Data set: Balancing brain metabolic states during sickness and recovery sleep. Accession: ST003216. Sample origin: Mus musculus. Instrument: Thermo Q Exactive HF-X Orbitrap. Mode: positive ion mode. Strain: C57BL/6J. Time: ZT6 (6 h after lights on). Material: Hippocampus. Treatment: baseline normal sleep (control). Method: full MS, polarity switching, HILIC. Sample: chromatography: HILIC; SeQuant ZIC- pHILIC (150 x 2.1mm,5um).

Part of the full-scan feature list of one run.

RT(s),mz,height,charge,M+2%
944,198.9530,2.2e7,1,1
944,220.9349,1.0e7,-,-
944,88.0756,7.6e6,-,-
946,128.9534,7.7e6,-,-
951,118.0861,6.6e6,-,-
952,128.9534,1.3e8,-,-
953,168.9459,3.1e7,-,-
953,88.0756,8.1e6,-,-
956,220.9349,1.4e7,1,1
957,264.8986,6.9e6,-,-
958,128.9533,3.2e8,1,1
958,318.8996,7.8e6,1,2
960,168.9459,6.5e7,1,1
960,234.9175,6.1e7,1,1
960,274.9099,4.2e7,1,2
960,340.8815,2.4e7,1,2
960,380.8739,1.5e7,1,2
960,446.8456,1.2e7,1,3
960,242.9168,1.0e7,-,-
960,274.9356,9.5e6,-,-
960,296.9177,7.9e6,1,-
961,128.9552,7.4e6,-,-
963,144.9273,2.5e7,-,-
966,184.9198,1.0e7,-,-
966,250.8914,8.6e6,1,6
967,144.9273,5.0e7,1,7
969,160.9012,2.8e7,1,24
969,78.9555,1.4e7,-,-
971,160.9013,4.7e7,1,14
971,78.9556,1.4e7,-,-
972,96.9277,9.5e6,-,-
972,214.9269,8.8e6,-,-
972,250.0507,6.6e6,-,-
972,138.9194,6.5e6,-,-
974,94.9295,6.8e7,-,-
974,88.0756,7.5e6,-,-
976,176.8752,9.3e7,1,22
976,94.9295,7.0e7,-,-
976,96.9276,1.2e7,-,-
976,138.9193,8.4e6,-,-
976,79.9896,7.0e6,1,8
978,314.7869,8.0e6,1,32
980,250.0506,8.7e6,1,2
981,94.9295,5.0e7,-,-
981,212.0949,1.9e7,-,-
981,193.9977,1.2e7,-,-
981,214.9269,1.1e7,-,-
981,114.0913,9.6e6,-,-
981,252.8826,7.9e6,-,-
981,118.0861,7.1e6,-,-
981,88.0756,6.7e6,-,-
982,94.9295,3.5e7,-,-
993,214.9268,1.0e7,1,7
997,114.0912,8.4e6,-,-
1001,198.9530,1.2e7,1,-
1003,114.0912,8.3e6,-,-
1005,88.0756,7.4e6,-,-
1011,114.0912,8.4e6,-,-
1017,176.9711,7.1e7,-,-
1019,88.0756,7.4e6,-,-
1023,193.9977,3.3e7,1,1
1023,198.9530,1.2e7,-,-
1023,114.0913,1.0e7,-,-
1025,88.0756,7.4e6,-,-
1037,114.0913,8.1e6,-,-
1040,193.9977,3.2e7,-,-
1063,88.0756,7.5e6,-,-
1072,176.9711,7.9e7,-,-
1073,114.0913,8.1e6,-,-
1079,176.9710,7.7e7,-,-
1079,212.0949,5.5e7,-,-
1079,114.0913,8.6e6,-,-
1079,88.0756,7.3e6,-,-
1094,88.0756,6.9e6,-,-
1099,114.0912,8.0e6,-,-
1105,176.9711,7.6e7,-,-
1107,114.0913,7.9e6,-,-
1117,176.9711,7.7e7,-,-
1119,88.0756,6.5e6,-,-
1125,88.0756,6.9e6,-,-
1130,193.9977,3.1e7,-,-
1131,352.9346,4.3e7,-,-
1131,528.8985,7.4e6,-,-
1131,114.0913,7.1e6,-,-
1135,88.0756,6.8e6,-,-
1140,212.0949,5.5e7,1,-
1151,114.0912,7.8e6,-,-
1153,88.0756,6.6e6,-,-
1155,114.0913,7.4e6,-,-
1156,149.0233,9.6e6,-,-
1156,276.1955,7.1e6,1,-
1157,516.4254,8.3e6,1,5
1160,338.3412,8.5e6,1,-
1166,114.0913,7.4e6,-,-
1180,114.0912,7.1e6,-,-
1212,212.0949,7.9e6,-,-
1215,114.0912,7.3e6,-,-
1224,114.0913,7.0e6,-,-
1228,114.0913,8.1e6,-,-
1234,128.1069,7.2e6,-,-
1248,124.0869,7.9e6,-,-
1263,128.1069,8.3e6,-,-
1271,114.0913,8.1e6,-,-
1272,88.0756,6.7e6,-,-
1274,128.1069,8.6e6,-,-
1277,124.0869,9.0e6,-,-
1278,88.0756,7.4e6,-,-
1279,128.1069,9.0e6,-,-
1279,114.0912,8.4e6,-,-
1292,124.0869,8.1e6,-,-
1295,128.1069,8.5e6,-,-
1297,128.1069,8.6e6,-,-
1300,88.0756,7.1e6,-,-
1310,128.1068,8.6e6,-,-
1312,88.0756,6.8e6,-,-
1318,88.0756,7.6e6,-,-
1319,114.0912,8.5e6,-,-
1321,114.0912,8.6e6,-,-
1326,124.0870,7.3e6,-,-
1329,114.0912,9.0e6,-,-
1336,128.1069,8.6e6,-,-
1348,88.0756,7.6e6,-,-
1351,114.0913,8.1e6,-,-
1351,124.0870,7.6e6,-,-
1353,88.0756,7.5e6,-,-
1363,124.0870,7.5e6,-,-
1369,124.0869,9.4e6,-,-
1369,114.0913,8.9e6,-,-
1369,128.1069,8.4e6,-,-
1374,88.0756,7.5e6,-,-
1375,114.0913,9.0e6,-,-
1380,88.0756,6.9e6,-,-
1383,124.0869,8.4e6,-,-
1384,88.0755,6.7e6,-,-
1392,88.0756,7.4e6,-,-
1393,124.0869,7.6e6,-,-
1398,88.0755,7.3e6,-,-
1403,114.0912,9.1e6,-,-
1405,149.0233,6.7e6,-,-
1406,88.0756,7.5e6,-,-
1413,124.0869,7.7e6,-,-
1413,88.0756,6.8e6,-,-
1416,128.1068,8.8e6,-,-
1424,128.1069,8.6e6,-,-
1425,114.0912,9.2e6,-,-
1437,128.1069,8.6e6,-,-
1440,124.0869,9.3e6,-,-
1440,88.0756,7.2e6,-,-
1444,88.0756,7.5e6,-,-
1446,88.0756,6.5e6,-,-
1449,124.0869,9.0e6,-,-
1449,128.1069,8.5e6,-,-
1455,88.0756,7.6e6,-,-
1465,88.0756,8.2e6,-,-
1468,128.1068,8.3e6,-,-
1477,114.0912,9.2e6,-,-
1478,88.0755,7.3e6,-,-
1480,88.0756,7.5e6,-,-
1484,88.0756,7.8e6,-,-
1485,114.0913,9.2e6,-,-
1489,124.0869,8.8e6,-,-
1492,88.0756,7.7e6,-,-
1503,88.0756,8.1e6,-,-
1512,128.1069,8.9e6,-,-
1515,88.0756,8.2e6,-,-
1516,114.0913,9.8e6,-,-
1524,88.0756,7.8e6,-,-
1526,88.0756,7.0e6,-,-
1531,124.0869,9.2e6,-,-
